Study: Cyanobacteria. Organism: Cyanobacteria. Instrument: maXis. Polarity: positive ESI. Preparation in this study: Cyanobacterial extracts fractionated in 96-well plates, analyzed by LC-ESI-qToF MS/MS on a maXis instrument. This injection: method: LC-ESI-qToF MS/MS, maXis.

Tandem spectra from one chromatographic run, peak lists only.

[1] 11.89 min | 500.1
226.9;100.0
159.0;28.3
362.9;25.2
294.9;12.2
363.9;10.7
106.8;9.5
455.3;7.3
108.7;7.1
159.4;7.1
497.3;7.0
111.6;6.7
430.9;6.7
231.0;6.5
284.3;6.5
382.7;6.4
162.9;6.3
498.5;6.3
206.6;6.1
271.3;6.1
87.8;6.0
163.9;5.8
428.3;5.8
496.3;5.8
91.0;5.7
227.9;5.7
252.9;5.7
295.9;5.7
353.1;5.5

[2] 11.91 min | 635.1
430.9;100.0
226.9;85.1
362.9;66.7
159.0;45.8
633.4;29.0
498.9;23.2
363.9;20.7
294.9;14.5
631.4;14.3
499.9;13.4
329.2;9.8
91.0;9.4
347.2;9.2
574.6;9.0
569.9;8.7
598.4;8.7
631.6;8.7
567.9;8.5
299.0;8.3
333.0;7.9
316.0;7.7
482.6;7.7
88.8;7.5
263.1;7.5
430.6;7.3
110.8;7.2
432.0;7.2
434.9;7.2

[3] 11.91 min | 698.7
430.9;100.0
226.9;80.1
699.0;49.2
566.9;37.7
698.5;26.6
362.9;18.0
634.9;14.1
294.9;13.5
567.9;13.0
498.9;11.7
489.2;7.8
696.6;7.8
661.4;6.8
243.9;6.4
113.1;6.0
556.9;5.9
235.1;5.5
561.9;5.4
698.7;5.4
351.2;5.1
360.0;5.0
566.8;5.0
160.0;4.8
422.9;4.8
363.9;4.7
409.2;4.6
106.2;4.5
319.3;4.5

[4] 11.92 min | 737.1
227.0;100.0
430.9;52.5
362.9;36.9
566.9;28.5
498.9;20.8
735.5;19.8
159.0;18.0
702.9;17.6
735.6;14.6
229.0;14.4
203.1;11.4
121.1;10.8
431.9;10.6
163.1;10.4
432.0;10.4
669.2;10.0
324.1;9.8
366.2;9.6
85.5;9.4
295.0;9.2
448.9;9.2
47.5;9.0
317.0;8.8
467.2;8.8
498.4;8.6
499.3;8.6
229.5;8.4
533.8;8.4

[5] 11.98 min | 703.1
430.9;100.0
226.9;91.5
362.9;47.1
498.9;41.3
566.9;28.9
159.0;20.2
431.9;18.5
294.9;13.4
699.5;12.7
703.5;8.0
499.9;5.9
669.5;5.7
702.9;5.7
432.9;5.2
567.9;4.9
634.9;4.8
669.9;4.8
363.9;4.6
494.6;4.3

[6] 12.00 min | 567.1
227.0;100.0
362.9;95.4
430.9;83.5
159.0;33.2
294.9;26.5
498.9;11.7
431.9;9.9
432.9;9.7
530.5;6.9
566.9;6.5
499.9;6.2
433.9;5.0
532.4;4.9
364.9;4.6
131.3;4.6
363.9;4.6
548.6;4.6
256.3;4.5
562.6;4.5
531.5;4.4
563.4;4.3
564.6;4.3
472.9;4.2
108.0;4.1
282.3;4.1
193.8;4.0

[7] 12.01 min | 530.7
530.5;100.0
226.9;44.8
159.0;13.9
530.4;10.1
204.9;8.9
528.5;8.4
201.0;7.9
190.9;7.3
490.9;7.3
139.8;7.0
480.7;7.0
284.3;6.8
355.2;6.6
202.6;6.3
362.9;6.3
483.5;6.3
82.8;6.2
280.3;6.2
463.2;6.2
469.9;6.2
45.2;6.0
160.0;6.0
325.8;6.0
530.7;6.0
228.0;5.9
272.5;5.9
482.5;5.9
187.1;5.7

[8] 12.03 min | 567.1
362.9;100.0
430.9;84.3
226.9;81.2
294.9;33.5
159.0;23.5
363.9;8.8
229.0;8.2
228.0;7.8
530.5;7.5
364.9;6.3
564.6;5.8
498.9;4.7
132.5;4.5
566.9;4.5
365.9;4.4
523.5;4.3
122.1;4.2
437.2;4.2
442.9;4.2
466.8;4.2
215.1;4.0
525.2;4.0

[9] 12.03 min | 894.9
539.2;100.0
540.2;36.6
541.2;30.4
227.0;25.6
770.9;22.1
894.6;21.7
159.0;15.3
420.1;12.6
615.3;12.6
413.3;11.6
216.9;10.3
825.7;10.3
123.5;9.5
384.8;9.3
529.2;9.1
651.9;9.1
570.3;8.9
549.5;8.5
583.2;8.5
760.7;8.5
779.4;8.5
228.0;8.3
379.9;8.3
855.9;8.3
298.9;8.1
320.1;8.1
366.9;8.1
424.6;8.1

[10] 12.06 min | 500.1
226.9;100.0
362.9;14.9
159.0;10.3
294.9;7.0
497.6;7.0
118.5;5.8
147.0;5.1
430.9;5.1
154.3;4.8
296.9;4.7
252.9;4.7
218.9;4.4
225.5;4.3
291.2;4.2
498.5;4.2
497.3;4.0

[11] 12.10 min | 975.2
227.0;100.0
362.9;45.6
702.9;40.5
430.9;37.9
838.8;31.2
770.9;22.0
566.9;18.0
906.8;15.7
703.9;13.3
294.9;13.2
634.9;12.3
159.0;11.6
839.8;11.2
494.6;10.2
119.2;8.8
974.8;8.4
676.9;7.9
498.9;7.8
93.7;7.7
403.2;7.2
472.9;7.0
228.0;6.9
329.1;6.7
540.2;6.7
972.8;6.7
364.2;6.5
731.1;6.5
973.0;6.4

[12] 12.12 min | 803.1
227.0;100.0
430.9;46.7
362.9;32.1
566.9;28.4
159.0;27.4
498.9;22.6
294.9;15.0
519.1;13.4
228.0;12.5
146.1;11.3
123.3;10.9
438.2;10.7
155.0;10.5
254.9;10.5
567.0;10.5
800.7;9.9
242.9;9.7
702.9;9.5
448.9;9.3
464.9;9.3
618.8;9.1
293.0;8.9
711.1;8.9
193.3;8.6
77.1;8.4
234.9;8.4
93.4;8.0
363.0;8.0

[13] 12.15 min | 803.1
227.0;100.0
362.9;38.9
159.0;24.1
498.9;18.6
566.9;14.1
430.9;11.0
802.9;9.1
186.1;8.6
80.0;8.2
159.0;7.6
634.9;7.4
558.9;7.3
801.6;7.1
120.6;7.0
294.9;6.8
292.1;6.7
632.9;6.7
293.2;6.4
669.2;6.4
670.2;6.4
367.0;6.2
692.9;6.1
226.7;5.9
664.8;5.8
779.8;5.8
335.0;5.6
359.9;5.6
431.9;5.6

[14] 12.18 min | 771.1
227.0;100.0
498.9;84.8
430.9;79.2
634.9;50.9
362.9;46.5
566.9;41.9
159.0;33.7
294.9;13.6
431.9;13.2
702.9;11.2
147.1;8.7
432.9;7.8
263.1;7.6
499.9;6.9
251.2;6.5
770.9;6.0
417.0;5.8
770.9;5.5
231.7;5.4
771.5;5.4
172.0;5.2
508.6;5.2
364.0;5.2
430.8;5.2
636.9;5.2
197.8;4.9
345.2;4.9
226.9;4.8

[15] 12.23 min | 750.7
709.4;100.0
711.4;44.0
710.4;41.1
712.4;19.3
713.4;5.2

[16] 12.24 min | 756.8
712.4;100.0
713.4;35.6
711.4;34.9
756.5;17.4
753.4;13.7
757.0;11.9
226.9;11.6
714.4;10.7
362.9;7.8
753.5;6.3
696.3;5.9
430.9;5.5
710.4;4.8
752.4;4.5
297.7;4.4
754.4;4.4
713.2;4.3
447.9;4.2
420.9;4.1
362.8;4.0

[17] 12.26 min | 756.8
712.4;100.0
713.4;30.1
711.4;25.4
226.9;21.3
757.0;15.2
756.5;12.1
714.4;9.0
696.4;6.2
753.4;5.8
754.4;5.7
362.9;4.8
715.4;4.1

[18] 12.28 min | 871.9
871.6;100.0
593.3;51.8
592.3;21.1
594.3;17.5
533.3;14.6
227.0;11.8
534.3;5.2
362.9;5.2
566.9;4.4
595.3;3.8
634.9;3.6
702.9;3.1
159.0;3.0
832.3;2.7
831.3;2.5
430.9;2.3
535.3;2.1

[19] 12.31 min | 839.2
226.9;100.0
702.9;61.6
566.9;60.7
430.9;50.2
362.9;35.8
634.9;35.5
498.9;26.3
770.8;24.1
159.0;22.2
432.9;12.6
838.8;11.1
837.6;10.7
228.0;8.9
363.9;8.2
431.9;6.8
294.9;6.6
333.2;6.6
531.9;6.4
499.9;6.2
531.1;6.2
482.4;5.9
567.9;5.9
568.0;5.6
75.6;5.3
525.9;5.3
644.8;5.3
798.3;5.3
839.5;5.3

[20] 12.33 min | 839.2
226.9;100.0
702.9;36.5
430.9;31.5
566.9;25.3
362.9;24.5
159.0;22.7
770.9;16.9
634.9;14.0
498.9;12.8
703.9;9.3
567.9;9.1
837.6;7.7
431.9;7.5
294.9;7.3
227.9;6.9
839.5;6.7
499.9;6.6
760.2;6.3
371.2;6.0
757.3;5.4
50.3;5.3
338.1;5.2
494.6;5.1
635.9;5.1
757.5;5.1
801.3;4.9
270.0;4.8
368.9;4.8

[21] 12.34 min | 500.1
226.9;100.0
362.9;18.3
159.0;12.0
294.9;10.1
430.9;9.0
431.9;6.5
228.0;5.8
496.8;5.7
223.1;4.5
70.8;4.2
286.3;4.0

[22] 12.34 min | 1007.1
226.9;100.0
430.9;24.6
362.9;20.8
702.9;20.6
770.8;17.9
634.9;13.9
499.9;11.7
294.9;10.8
494.6;10.8
496.5;10.6
566.9;10.4
158.8;9.9
205.6;9.3
488.9;8.6
964.8;8.6
975.8;8.6
838.9;8.4
530.5;8.2
431.9;8.0
576.9;8.0
558.9;7.8
709.4;7.8
465.1;7.7
363.9;7.5
645.5;7.5
352.9;7.3
828.8;7.3
868.8;7.3

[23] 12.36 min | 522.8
522.6;100.0
520.6;5.2
226.9;4.6
388.9;3.9
480.5;2.6
362.9;2.1
430.9;1.8
519.3;1.6
520.5;1.6
522.4;1.6
270.3;1.5
482.4;1.5
519.5;1.5
159.0;1.4
257.3;1.4
282.3;1.4
485.8;1.4
254.3;1.4
520.5;1.2
346.7;1.2
126.3;1.1
184.9;1.1
354.6;1.1
519.1;1.1
522.9;1.1
154.6;1.1
521.0;1.1
338.4;1.0

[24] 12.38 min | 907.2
226.9;100.0
362.9;35.5
634.9;28.1
702.9;16.7
770.9;16.6
566.9;14.7
430.9;14.4
498.9;11.6
294.9;10.3
228.0;9.1
838.8;8.7
286.1;7.2
204.3;7.0
363.9;6.7
116.0;6.2
266.0;6.2
772.9;6.1
904.8;6.1
187.1;5.9
229.0;5.7
431.0;5.6
906.8;5.5
519.4;5.2
635.9;5.2
703.9;5.2
379.9;5.1
752.5;5.0
643.1;4.8

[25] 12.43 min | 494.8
494.6;100.0
226.9;28.3
362.9;5.4
159.0;4.3
430.9;3.1
294.9;2.0
95.9;1.3
425.1;1.2
428.3;1.1

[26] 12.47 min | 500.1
226.9;100.0
362.9;31.4
159.0;29.9
430.9;13.6
496.6;9.4
61.0;8.2
497.6;6.9
431.0;6.1
432.9;5.7
294.9;5.6
497.3;5.6
497.2;5.2
496.8;4.9
185.9;4.8
388.9;4.7
188.2;4.5
373.2;4.5
458.8;4.5
149.3;4.2
228.0;4.1
434.9;4.1

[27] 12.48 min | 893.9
539.2;100.0
893.6;79.5
540.2;67.4
227.0;35.9
616.3;19.1
541.3;15.1
571.3;14.9
583.2;14.7
615.3;14.0
218.9;13.8
538.2;12.1
216.9;11.0
159.0;10.6
624.9;10.2
584.2;9.9
825.7;9.0
760.9;8.7
525.8;8.2
346.0;8.1
362.9;8.1
693.8;8.1
566.9;7.8
893.9;7.8
315.2;7.6
91.0;7.5
541.2;7.5
684.7;7.5
362.2;7.3

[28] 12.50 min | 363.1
226.9;100.0
159.0;84.9
361.2;14.1
363.2;11.9
361.2;11.5
360.2;9.2
363.2;8.9
362.7;8.3
91.0;8.0
165.5;8.0
360.3;7.3
70.2;7.2
161.0;7.2
311.4;7.0
253.1;6.6
188.7;6.1
161.0;5.8
160.0;5.7
361.1;5.4
160.0;4.6
